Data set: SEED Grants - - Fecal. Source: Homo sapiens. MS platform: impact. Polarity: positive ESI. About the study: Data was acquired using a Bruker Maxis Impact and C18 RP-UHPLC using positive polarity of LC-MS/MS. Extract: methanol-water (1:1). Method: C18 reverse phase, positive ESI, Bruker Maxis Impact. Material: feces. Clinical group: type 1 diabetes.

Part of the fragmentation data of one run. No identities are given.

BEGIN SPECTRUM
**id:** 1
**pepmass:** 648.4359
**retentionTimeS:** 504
#m/z;Abundance %
337.110;100
338.111;14
612.422;15
612.928;7
613.423;2
645.440;3
646.076;3
646.417;4
646.733;2
648.435;19
END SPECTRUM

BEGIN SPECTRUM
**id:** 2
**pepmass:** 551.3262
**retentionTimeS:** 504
#m/z;Abundance %
89.063;3
337.110;2
338.118;2
384.213;3
449.262;6
450.258;4
451.271;3
477.253;9
478.259;2
493.253;2
495.261;6
549.315;12
549.375;4
551.328;100
END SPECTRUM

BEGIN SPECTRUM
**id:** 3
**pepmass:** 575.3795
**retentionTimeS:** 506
#m/z;Abundance %
261.114;72
337.108;100
338.115;38
365.139;67
366.145;19
406.222;18
572.392;25
573.370;36
573.426;35
END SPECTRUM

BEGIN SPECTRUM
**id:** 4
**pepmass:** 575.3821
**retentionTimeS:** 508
#m/z;Abundance %
261.114;8
262.118;3
311.301;3
337.110;15
338.110;6
365.144;12
406.223;3
572.377;4
572.427;4
572.697;3
573.350;4
573.423;8
573.858;3
575.388;100
END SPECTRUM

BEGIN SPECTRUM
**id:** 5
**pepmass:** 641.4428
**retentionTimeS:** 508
#m/z;Abundance %
117.090;1
305.160;2
311.301;1
325.205;1
337.111;2
460.810;2
611.406;1
638.432;3
638.926;2
639.442;5
641.444;100
END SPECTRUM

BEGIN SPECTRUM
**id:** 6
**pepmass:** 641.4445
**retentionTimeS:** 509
#m/z;Abundance %
175.135;1
255.159;1
305.163;2
325.208;1
337.115;1
389.260;1
447.301;1
472.255;1
638.383;1
638.436;2
638.917;1
639.421;3
639.877;1
641.445;100
END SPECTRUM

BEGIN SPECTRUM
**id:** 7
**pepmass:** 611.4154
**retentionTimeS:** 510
#m/z;Abundance %
115.076;2
267.160;3
309.285;4
317.175;2
327.234;2
337.112;2
561.353;2
575.392;2
576.381;1
608.410;5
608.898;2
609.334;3
609.409;3
611.415;100
END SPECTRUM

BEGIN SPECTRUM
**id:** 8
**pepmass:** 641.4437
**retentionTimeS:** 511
#m/z;Abundance %
117.093;1
175.137;1
305.160;1
337.109;1
389.255;1
447.301;1
621.430;1
638.419;1
639.431;1
641.444;100
END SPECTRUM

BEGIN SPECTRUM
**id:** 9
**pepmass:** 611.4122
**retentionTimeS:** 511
#m/z;Abundance %
267.160;3
309.279;5
327.232;16
337.113;3
365.142;4
479.270;4
561.380;3
561.867;5
608.373;4
608.406;5
608.904;4
609.334;9
609.421;9
611.414;100
END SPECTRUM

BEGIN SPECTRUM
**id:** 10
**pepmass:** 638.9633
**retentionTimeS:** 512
#m/z;Abundance %
117.091;56
157.105;41
175.135;87
186.127;51
233.179;53
331.212;33
389.259;59
447.299;73
448.302;33
487.341;36
505.340;100
621.431;53
635.425;72
637.404;43
END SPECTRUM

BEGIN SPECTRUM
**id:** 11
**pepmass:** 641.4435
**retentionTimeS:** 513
#m/z;Abundance %
117.093;1
175.136;1
313.204;1
389.255;1
447.300;1
505.341;1
621.427;1
641.444;100
END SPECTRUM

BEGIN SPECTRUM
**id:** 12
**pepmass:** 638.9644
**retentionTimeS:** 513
#m/z;Abundance %
117.093;100
175.135;79
186.127;25
233.179;28
313.205;39
331.209;27
389.256;32
447.300;72
505.339;71
563.390;41
564.390;25
635.414;25
636.430;41
637.417;37
END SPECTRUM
